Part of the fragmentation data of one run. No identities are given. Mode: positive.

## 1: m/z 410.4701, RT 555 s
158.1855 (11), 178.0823 (13), 184.0771 (12), 224.1346 (10), 235.2410 (15), 242.2960 (12), 244.2662 (11), 391.2923 (14), 393.0913 (11), 410.4695 (100)

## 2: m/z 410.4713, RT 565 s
111.0427 (5), 130.0905 (5), 172.9582 (6), 176.0936 (5), 184.0700 (6), 225.2256 (4), 253.1712 (5), 366.4073 (5), 408.4559 (5), 410.4719 (100)

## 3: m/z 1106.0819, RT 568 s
184.0772 (7), 352.6722 (7), 494.5013 (6), 494.5645 (100), 495.5667 (35), 496.5697 (20), 497.5490 (9), 591.4656 (6), 726.6229 (6), 810.6440 (7)

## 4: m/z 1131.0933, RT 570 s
184.0722 (11), 265.1537 (8), 494.5662 (100), 495.3443 (8), 495.5649 (43), 496.5701 (16), 517.4329 (8), 520.3655 (10), 522.5987 (17), 523.5946 (11)

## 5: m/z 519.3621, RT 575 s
125.1324 (33), 264.2707 (69), 270.3141 (72), 350.3802 (32), 407.2399 (53), 411.6950 (33), 473.9442 (40), 480.5135 (65), 481.5046 (57), 519.3680 (100)

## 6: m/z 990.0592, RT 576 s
130.0986 (22), 361.2690 (13), 455.3073 (13), 494.5712 (27), 495.5680 (15), 508.5787 (13), 510.5579 (100), 511.5661 (37), 513.5609 (15), 520.4968 (22)

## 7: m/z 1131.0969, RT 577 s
184.0746 (11), 205.1205 (8), 490.3923 (8), 494.5634 (100), 494.6534 (17), 495.5693 (42), 496.5843 (8), 518.5370 (8), 521.7739 (8), 522.6014 (9)

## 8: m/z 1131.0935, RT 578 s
133.0931 (7), 160.1238 (10), 494.5638 (100), 495.5703 (50), 496.5698 (9), 520.6208 (7), 522.5941 (8), 538.5840 (7), 608.5507 (8), 677.4130 (8)

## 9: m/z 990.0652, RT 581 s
118.0862 (16), 132.1033 (16), 268.3162 (15), 482.5374 (20), 494.5714 (19), 495.5759 (36), 509.5872 (24), 510.5599 (100), 511.5616 (53), 545.4203 (19)

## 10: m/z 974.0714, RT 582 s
116.0707 (7), 118.0837 (9), 184.0790 (8), 480.5064 (8), 483.5255 (11), 494.5640 (100), 495.5659 (60), 496.5677 (16), 510.5626 (9), 520.5103 (8)

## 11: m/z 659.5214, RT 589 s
124.0864 (14), 311.2618 (13), 355.2891 (13), 377.2715 (18), 409.3351 (13), 431.3124 (14), 519.5012 (13), 656.6265 (63), 657.6418 (34), 659.5214 (100)

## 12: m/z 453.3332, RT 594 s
183.8798 (5), 187.0365 (100), 188.0393 (15), 202.2158 (7), 205.0469 (12), 226.2513 (17), 230.2511 (8), 254.2821 (10), 258.2794 (10), 436.4894 (12)

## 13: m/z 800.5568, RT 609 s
164.0098 (13), 166.0940 (15), 184.0724 (100), 185.0763 (16), 494.5606 (15), 495.5685 (12), 495.6024 (11), 757.5092 (20), 797.5422 (13), 800.5518 (15)

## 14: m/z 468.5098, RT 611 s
151.1455 (12), 216.2360 (12), 226.2503 (17), 244.2603 (44), 245.2724 (19), 408.4589 (12), 409.9346 (12), 450.5011 (12), 466.5319 (22), 468.5126 (100)

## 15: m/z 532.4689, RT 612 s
123.0886 (12), 198.8378 (13), 203.1409 (13), 256.2608 (18), 260.2053 (12), 262.2523 (55), 273.2712 (13), 284.2928 (31), 415.0367 (17), 532.4735 (100)

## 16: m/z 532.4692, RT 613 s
133.0774 (11), 166.0673 (10), 205.0439 (11), 256.2615 (10), 262.2492 (16), 296.3262 (13), 311.3452 (10), 441.0680 (11), 530.5363 (12), 532.4689 (100)

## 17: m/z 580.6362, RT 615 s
254.2809 (100), 266.2846 (22), 282.3168 (74), 283.3199 (23), 284.2892 (38), 296.3270 (25), 426.4747 (15), 492.5506 (32), 510.5612 (20), 580.6295 (21)

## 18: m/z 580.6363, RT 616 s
254.2822 (65), 255.2845 (35), 268.3103 (29), 282.3125 (100), 283.3175 (29), 284.2910 (24), 492.5500 (56), 493.5533 (23), 520.5777 (27), 580.6326 (25)

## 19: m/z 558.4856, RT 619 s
111.0908 (15), 124.0831 (11), 133.0864 (15), 286.3133 (13), 301.2841 (11), 331.1369 (11), 515.4550 (11), 538.5122 (12), 556.5427 (11), 558.4854 (100)

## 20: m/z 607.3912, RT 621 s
268.3009 (100), 269.3026 (34), 282.3147 (92), 283.3163 (37), 284.3001 (25), 286.3145 (66), 340.3545 (47), 495.2693 (28), 590.6271 (45), 591.6194 (24)

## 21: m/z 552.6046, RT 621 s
226.2486 (15), 254.2840 (36), 255.2844 (20), 256.2614 (28), 282.3164 (77), 283.3169 (26), 464.5165 (27), 493.5535 (17), 510.5607 (24), 550.6261 (100)

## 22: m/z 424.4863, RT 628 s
111.0802 (5), 170.1875 (6), 179.1768 (5), 228.2661 (6), 240.2675 (8), 254.2787 (6), 256.2955 (6), 347.8437 (6), 418.4258 (6), 424.4854 (100)

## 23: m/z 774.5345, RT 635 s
120.9698 (10), 149.1339 (11), 164.0087 (18), 171.1276 (14), 176.9780 (10), 184.0721 (100), 185.0722 (10), 349.0314 (11), 731.4984 (9), 774.5455 (14)

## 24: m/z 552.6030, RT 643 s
226.2552 (21), 254.2815 (64), 268.2964 (16), 282.3170 (100), 283.3166 (37), 464.5159 (22), 492.5484 (13), 494.5344 (12), 520.5812 (13), 550.6285 (99)

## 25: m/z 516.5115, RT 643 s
141.0679 (12), 163.1465 (13), 187.1147 (13), 228.1971 (14), 240.2583 (12), 255.2303 (16), 473.4314 (13), 513.5723 (31), 514.4287 (14), 514.5343 (100)

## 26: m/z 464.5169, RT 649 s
145.1004 (11), 158.9590 (13), 239.2458 (12), 241.2206 (12), 242.2853 (28), 270.3155 (11), 308.9853 (17), 424.4475 (15), 462.5126 (12), 464.5174 (100)

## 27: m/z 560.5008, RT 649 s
149.0246 (12), 165.1005 (10), 294.3036 (10), 318.9420 (10), 334.2948 (10), 494.5726 (10), 516.5180 (12), 522.5646 (13), 557.5041 (23), 560.5001 (100)

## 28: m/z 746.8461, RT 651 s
164.0072 (11), 184.0720 (100), 185.0768 (7), 249.1385 (10), 438.5060 (6), 603.5247 (7), 606.4884 (6), 744.5842 (10), 744.8309 (12), 746.8467 (26)

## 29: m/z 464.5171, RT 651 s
111.1136 (12), 114.1364 (11), 117.0900 (13), 210.2247 (13), 226.2533 (12), 244.2659 (12), 254.2803 (21), 424.4459 (20), 462.4965 (15), 464.5156 (100)

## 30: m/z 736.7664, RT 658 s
184.1289 (100), 185.1352 (16), 186.1396 (7), 435.6859 (8), 509.5802 (9), 551.4977 (11), 607.5743 (18), 608.5776 (9), 663.6568 (11), 664.6637 (7)

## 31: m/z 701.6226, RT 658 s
163.2011 (6), 184.1286 (100), 185.1330 (8), 339.3901 (50), 340.3921 (10), 364.3716 (6), 607.5747 (5), 685.6431 (14), 686.6339 (9), 701.6253 (25)

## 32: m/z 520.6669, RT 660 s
111.1142 (62), 139.1648 (100), 151.1918 (75), 193.1732 (58), 207.0699 (84), 207.1157 (61), 256.0431 (52), 290.3619 (97), 317.2948 (72), 505.6661 (59)

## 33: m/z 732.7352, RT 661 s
66.9388 (11), 184.1289 (100), 184.1602 (11), 551.5104 (16), 607.5709 (23), 663.6633 (21), 664.6565 (11), 687.6583 (57), 688.6553 (25), 689.6663 (19)

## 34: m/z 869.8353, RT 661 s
124.1242 (5), 150.1133 (7), 165.1621 (23), 166.1694 (4), 204.2069 (8), 205.1969 (4), 207.1865 (100), 207.2445 (5), 208.1708 (36), 209.1689 (43)

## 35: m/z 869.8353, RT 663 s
149.1163 (5), 150.1113 (14), 165.1602 (11), 166.1459 (6), 204.1787 (6), 206.1881 (5), 207.1860 (100), 208.1720 (33), 209.1681 (33), 209.2245 (6)

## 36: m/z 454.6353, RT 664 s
61.8899 (6), 187.0946 (9), 189.0257 (5), 225.9416 (4), 316.7242 (6), 372.0382 (6), 452.5186 (5), 452.6552 (100), 452.7681 (6), 453.0718 (8)

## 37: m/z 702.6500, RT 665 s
133.1043 (6), 184.1004 (100), 185.1041 (12), 266.3203 (7), 279.3083 (9), 339.3398 (57), 340.3434 (8), 364.3142 (17), 521.3087 (6), 685.5366 (8)

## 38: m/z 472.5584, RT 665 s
150.1341 (6), 163.0316 (7), 280.1949 (7), 287.3544 (7), 344.2690 (7), 412.6744 (6), 461.1344 (7), 470.3821 (8), 470.4487 (8), 472.5578 (100)

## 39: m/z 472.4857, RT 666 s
154.1416 (7), 254.2724 (6), 273.2990 (8), 279.9792 (9), 305.2369 (6), 371.8524 (6), 469.5125 (7), 470.4218 (8), 470.5219 (13), 472.4882 (100)

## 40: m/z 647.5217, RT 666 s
124.0849 (61), 252.2664 (19), 264.2687 (52), 265.2758 (24), 282.3192 (24), 284.2972 (37), 369.2938 (22), 405.2925 (31), 645.6058 (18), 647.5220 (100)

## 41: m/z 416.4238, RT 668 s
107.0778 (8), 176.1458 (6), 190.1532 (6), 285.1884 (7), 301.2078 (6), 306.6693 (6), 367.7126 (6), 375.0867 (6), 383.9466 (7), 416.4239 (100)

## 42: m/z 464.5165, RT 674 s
124.1232 (11), 149.1359 (11), 156.1369 (14), 212.2368 (11), 214.2482 (19), 241.2139 (11), 242.2863 (24), 244.2649 (18), 255.2682 (11), 464.5189 (100)

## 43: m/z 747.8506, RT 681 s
164.0067 (31), 184.0727 (100), 185.0761 (10), 361.2697 (20), 387.2812 (13), 510.5681 (11), 605.5436 (17), 704.4667 (12), 745.8491 (8), 747.8464 (16)

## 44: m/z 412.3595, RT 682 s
132.1050 (20), 145.0986 (10), 159.1578 (9), 165.0850 (9), 184.0800 (8), 256.2617 (23), 270.2808 (11), 397.4364 (13), 410.4339 (24), 412.3590 (100)

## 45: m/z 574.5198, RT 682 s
121.0643 (15), 124.0883 (10), 133.0885 (9), 287.2311 (10), 297.2449 (10), 306.8868 (11), 310.3088 (11), 516.5440 (16), 572.5758 (18), 574.5189 (100)

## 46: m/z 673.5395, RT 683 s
166.1028 (14), 181.1144 (14), 184.0725 (51), 223.1960 (13), 305.2436 (20), 317.1846 (14), 482.6842 (14), 563.5022 (20), 607.5609 (17), 673.5388 (100)

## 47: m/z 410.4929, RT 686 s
158.1751 (100), 159.1772 (61), 170.1755 (32), 186.2135 (50), 187.2231 (28), 197.8332 (26), 231.1914 (28), 257.2931 (27), 299.3598 (26), 410.4911 (88)

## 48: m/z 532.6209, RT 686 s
124.1127 (16), 175.1462 (14), 264.3031 (23), 266.3362 (13), 280.3386 (19), 489.2199 (14), 529.6321 (14), 530.5505 (13), 530.6174 (24), 532.6204 (100)

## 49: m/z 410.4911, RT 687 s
69.9385 (16), 110.1174 (14), 114.1080 (15), 139.1723 (15), 158.1766 (44), 186.2095 (22), 199.8510 (17), 200.2222 (15), 397.4666 (18), 410.4917 (100)

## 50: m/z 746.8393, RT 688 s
164.0061 (10), 184.0718 (100), 185.0757 (15), 256.2940 (6), 339.2867 (8), 605.5524 (11), 606.5505 (9), 704.4614 (7), 744.8337 (7), 746.8380 (29)

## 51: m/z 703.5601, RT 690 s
121.1041 (7), 184.0722 (100), 185.0755 (11), 265.2506 (7), 280.2730 (6), 339.2889 (83), 340.2918 (28), 364.2617 (13), 365.2658 (7), 561.5245 (7)

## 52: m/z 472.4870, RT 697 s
170.9899 (4), 217.0760 (5), 269.3003 (4), 302.1646 (5), 415.2729 (4), 469.5461 (12), 470.3084 (5), 470.5141 (12), 470.5447 (5), 472.4865 (100)

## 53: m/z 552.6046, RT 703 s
254.2829 (64), 270.2755 (39), 270.3115 (25), 282.3148 (100), 283.3160 (32), 311.2941 (42), 464.5181 (21), 550.5998 (41), 550.6138 (31), 552.6043 (23)

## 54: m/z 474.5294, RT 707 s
124.1071 (10), 164.0717 (10), 197.1564 (11), 252.2767 (11), 329.2069 (10), 433.1403 (10), 472.4408 (10), 472.4883 (10), 472.5530 (100), 474.5299 (38)

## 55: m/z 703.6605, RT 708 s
184.0983 (100), 185.1047 (8), 247.2700 (8), 265.2917 (8), 279.3067 (10), 339.3357 (61), 340.3368 (18), 341.3360 (11), 364.3122 (11), 563.6219 (8)

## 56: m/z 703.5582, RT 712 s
149.1321 (8), 184.0718 (100), 185.0775 (15), 265.2519 (13), 279.2647 (6), 339.2871 (77), 340.2885 (16), 364.2594 (29), 438.2916 (7), 466.5376 (9)

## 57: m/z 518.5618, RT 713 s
124.0864 (41), 151.1450 (25), 230.1340 (30), 242.2766 (27), 270.3143 (52), 282.2955 (25), 410.7907 (33), 446.4293 (28), 475.4806 (26), 518.5668 (100)

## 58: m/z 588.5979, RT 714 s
135.1270 (14), 136.1248 (14), 138.1192 (12), 139.1190 (16), 284.3282 (13), 329.8764 (12), 385.2374 (16), 585.6179 (12), 586.6522 (17), 588.5945 (100)

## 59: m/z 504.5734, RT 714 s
124.1014 (54), 191.0501 (41), 228.2558 (39), 256.2935 (64), 280.2899 (55), 450.5353 (45), 501.5730 (84), 501.5848 (100), 502.5845 (79), 504.5699 (80)

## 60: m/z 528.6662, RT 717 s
101.1048 (19), 124.1197 (16), 151.1257 (13), 201.2162 (17), 282.2887 (14), 404.4863 (13), 507.6852 (16), 525.7131 (31), 526.6993 (33), 528.6674 (100)

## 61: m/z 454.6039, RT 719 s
95.1011 (71), 180.2210 (60), 186.7726 (64), 200.1650 (62), 200.2453 (100), 229.2879 (62), 299.1980 (65), 321.3146 (60), 349.2170 (60), 356.4238 (63)

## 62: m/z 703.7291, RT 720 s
138.0712 (6), 184.1153 (100), 190.1418 (5), 279.3335 (16), 339.3685 (88), 340.3738 (15), 364.3395 (17), 365.3489 (5), 466.6506 (7), 562.6585 (5)

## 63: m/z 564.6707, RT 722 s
236.2624 (14), 252.2990 (22), 264.2970 (100), 265.3007 (20), 282.3086 (18), 282.3463 (28), 283.3122 (6), 283.3465 (7), 284.3251 (10), 510.6197 (8)

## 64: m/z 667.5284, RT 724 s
98.9178 (16), 164.1181 (14), 244.2344 (14), 254.2921 (14), 282.3284 (20), 330.2014 (15), 510.5635 (14), 539.5862 (19), 664.7643 (21), 667.5281 (100)

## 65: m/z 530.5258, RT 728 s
109.1009 (11), 110.1019 (9), 136.0793 (12), 243.2777 (11), 278.2554 (10), 291.2270 (10), 305.0596 (11), 471.3470 (10), 528.5458 (76), 530.5267 (100)

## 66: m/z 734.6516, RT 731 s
94.0784 (5), 97.1122 (5), 184.0925 (100), 185.0950 (13), 229.0975 (5), 321.3181 (6), 365.1778 (5), 508.5941 (7), 732.9144 (8), 734.6476 (7)

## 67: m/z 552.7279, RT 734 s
270.3409 (34), 508.6521 (100), 509.6571 (82), 510.6613 (45), 520.6960 (26), 534.6747 (24), 535.6824 (30), 550.7197 (51), 550.7466 (54), 552.7297 (32)

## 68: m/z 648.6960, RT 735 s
143.0963 (17), 177.1372 (12), 252.2950 (23), 264.2971 (100), 265.3023 (15), 282.3088 (25), 282.3431 (19), 283.3113 (15), 522.6524 (12), 631.6824 (13)

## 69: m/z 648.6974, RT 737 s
139.1313 (12), 143.0971 (14), 252.2927 (14), 254.3127 (10), 264.2953 (100), 265.2999 (32), 282.3104 (19), 282.3447 (19), 283.3060 (12), 631.6849 (15)

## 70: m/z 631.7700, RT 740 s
97.8813 (12), 123.1203 (11), 124.1162 (100), 125.1029 (12), 125.1190 (13), 145.1097 (12), 264.3295 (42), 300.1292 (15), 310.3541 (11), 508.6718 (14)

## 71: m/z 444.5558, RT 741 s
109.1261 (71), 141.1546 (67), 179.1089 (81), 291.8694 (59), 295.2142 (61), 308.3645 (70), 309.1924 (80), 354.3309 (62), 399.3408 (68), 442.4012 (100)

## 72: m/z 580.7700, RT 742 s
256.3175 (25), 273.3237 (14), 340.3481 (15), 492.6632 (100), 493.6595 (63), 508.6545 (23), 510.6788 (27), 522.7133 (22), 578.8063 (41), 580.7677 (53)

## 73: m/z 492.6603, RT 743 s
88.0273 (4), 140.1522 (4), 214.2637 (4), 298.3710 (4), 364.0276 (4), 376.9221 (7), 401.3030 (4), 428.0258 (4), 489.5952 (9), 492.6617 (100)

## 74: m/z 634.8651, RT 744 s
124.1145 (100), 125.1100 (31), 127.1145 (14), 161.1530 (15), 381.4475 (14), 492.6628 (14), 508.6555 (18), 582.8614 (17), 614.7615 (16), 634.8698 (93)

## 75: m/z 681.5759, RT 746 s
325.1456 (26), 381.2254 (40), 383.2281 (28), 383.4005 (79), 409.4208 (100), 410.4329 (17), 411.4486 (19), 437.2921 (25), 577.6496 (34), 681.5748 (93)

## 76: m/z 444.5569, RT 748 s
111.0827 (87), 124.1514 (100), 167.1284 (87), 229.1485 (97), 311.2234 (89), 313.3030 (89), 345.2628 (98), 349.3678 (82), 366.8372 (90), 385.2750 (98)

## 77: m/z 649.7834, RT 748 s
239.2085 (5), 253.1150 (5), 264.3280 (100), 265.3306 (25), 282.3438 (13), 365.4411 (8), 366.4483 (5), 508.6675 (5), 630.7617 (5), 647.6028 (6)

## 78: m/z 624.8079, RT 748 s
179.2208 (25), 417.1040 (30), 493.6613 (33), 508.6598 (100), 509.6625 (28), 510.6871 (24), 520.6935 (77), 521.7029 (32), 606.7930 (22), 622.1776 (38)

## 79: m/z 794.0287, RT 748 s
132.1324 (16), 152.8643 (15), 184.1150 (94), 185.1155 (13), 508.5420 (14), 508.6617 (100), 509.6648 (37), 510.6706 (24), 524.7240 (13), 709.5424 (34)

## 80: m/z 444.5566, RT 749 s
182.0421 (88), 185.1966 (76), 206.2568 (74), 230.2935 (95), 235.1915 (74), 237.2784 (100), 263.2790 (82), 343.7978 (97), 351.2355 (89), 365.3043 (100)

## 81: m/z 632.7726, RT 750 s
123.1191 (36), 124.1147 (100), 125.1093 (36), 166.1343 (15), 264.3250 (30), 265.3338 (12), 284.3531 (13), 510.6780 (14), 614.7722 (16), 629.6996 (14)

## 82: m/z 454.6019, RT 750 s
72.8777 (38), 93.0934 (35), 143.1767 (38), 186.1694 (33), 202.2596 (54), 228.2807 (100), 230.0978 (36), 387.3307 (44), 393.4425 (35), 443.8834 (34)

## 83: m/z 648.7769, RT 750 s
96.1037 (4), 121.1344 (5), 143.1149 (5), 247.2927 (5), 264.3292 (100), 265.3319 (23), 282.3412 (30), 524.2089 (5), 549.6349 (4), 630.7635 (5)

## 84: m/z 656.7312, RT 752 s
239.2895 (15), 240.2891 (14), 355.3647 (28), 383.4022 (100), 384.4078 (13), 411.4371 (14), 412.4367 (12), 524.3848 (10), 551.6288 (37), 552.6224 (14)

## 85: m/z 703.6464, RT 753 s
95.0992 (5), 125.0155 (5), 184.0914 (100), 185.0968 (7), 243.2000 (5), 279.2981 (12), 339.3268 (57), 340.3297 (19), 364.2982 (6), 561.5856 (6)

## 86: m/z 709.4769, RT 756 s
186.1097 (18), 213.9638 (14), 407.3723 (16), 409.3881 (100), 410.3931 (26), 411.3975 (37), 435.3984 (15), 643.6306 (17), 706.8844 (16), 707.5766 (15)

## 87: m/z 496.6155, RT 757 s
226.2858 (31), 242.1456 (10), 254.3197 (100), 255.3220 (33), 256.2976 (12), 266.3037 (11), 268.3380 (54), 270.3219 (10), 377.7756 (10), 494.5057 (10)

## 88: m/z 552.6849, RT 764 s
226.2856 (28), 254.3196 (57), 255.3210 (29), 268.3376 (20), 282.3541 (100), 520.6637 (15), 521.6539 (14), 534.6354 (15), 550.7133 (12), 552.6859 (24)

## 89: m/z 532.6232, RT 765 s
165.2154 (17), 191.1608 (16), 268.3380 (18), 284.3343 (33), 324.3699 (19), 420.8852 (15), 447.1260 (18), 485.4731 (16), 529.6224 (22), 532.6212 (100)

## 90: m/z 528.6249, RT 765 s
144.0958 (17), 209.1442 (18), 254.3183 (62), 270.3219 (17), 282.3489 (23), 301.1722 (17), 525.6696 (69), 526.6052 (18), 526.6543 (24), 528.6266 (100)

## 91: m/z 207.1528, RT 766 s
104.0624 (13), 106.0826 (36), 107.0770 (26), 122.0896 (14), 123.0955 (12), 124.1043 (42), 148.1109 (12), 150.0863 (100), 163.1192 (15), 166.1185 (15)

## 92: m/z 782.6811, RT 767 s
124.1032 (16), 147.0029 (22), 184.0995 (100), 211.0518 (16), 387.3408 (44), 388.3482 (18), 599.5920 (20), 713.6741 (14), 723.5961 (17), 782.6856 (32)

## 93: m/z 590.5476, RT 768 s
124.0844 (15), 176.1012 (16), 229.2345 (13), 282.3133 (19), 284.2932 (16), 325.2027 (14), 340.3626 (13), 538.5954 (16), 576.4178 (16), 590.5478 (100)

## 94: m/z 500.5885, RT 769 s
111.1130 (15), 132.1185 (16), 136.1035 (18), 158.9894 (19), 209.1528 (16), 269.3389 (17), 337.3267 (16), 339.3707 (20), 411.2185 (15), 500.5916 (100)

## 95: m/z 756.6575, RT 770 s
118.1017 (13), 147.0018 (29), 184.0988 (100), 203.2069 (14), 361.3234 (12), 362.3246 (16), 613.6401 (13), 615.6619 (13), 687.6404 (12), 698.5784 (16)

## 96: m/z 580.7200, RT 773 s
254.3186 (100), 255.3219 (14), 264.3023 (21), 268.3353 (37), 282.3548 (93), 283.3523 (20), 536.6449 (12), 537.6530 (15), 578.7380 (19), 580.7224 (14)

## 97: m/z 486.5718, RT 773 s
118.1007 (22), 189.1455 (25), 226.2788 (38), 255.3202 (59), 259.3131 (41), 282.3543 (25), 414.1213 (23), 477.1031 (23), 484.4884 (34), 486.5728 (100)

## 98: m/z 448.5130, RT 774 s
111.1357 (9), 124.1005 (7), 125.1012 (7), 166.1230 (7), 200.2475 (7), 378.0484 (7), 389.3993 (8), 404.4445 (7), 446.5175 (12), 448.5149 (100)

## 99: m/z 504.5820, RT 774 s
121.1194 (14), 164.1458 (17), 195.1244 (14), 201.0810 (13), 279.2175 (16), 284.3463 (18), 322.3936 (15), 461.3082 (14), 501.5868 (36), 504.5823 (100)

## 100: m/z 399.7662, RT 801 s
124.9997 (40), 184.0721 (61), 255.9989 (96), 331.2160 (59), 337.2016 (100), 339.2164 (78), 357.2350 (38), 366.2560 (40), 380.2644 (47), 388.2527 (44)

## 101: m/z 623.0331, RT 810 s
120.0837 (55), 286.8928 (51), 320.2957 (55), 350.4287 (51), 415.9815 (74), 422.8613 (66), 424.8379 (57), 459.9122 (62), 540.0037 (70), 623.0338 (100)

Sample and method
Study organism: Pseudomonas aeruginosa group
MS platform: maXis
Material: sputum (uncultured)
Health: cystic fibrosis
Project: WinCF pH Experiments
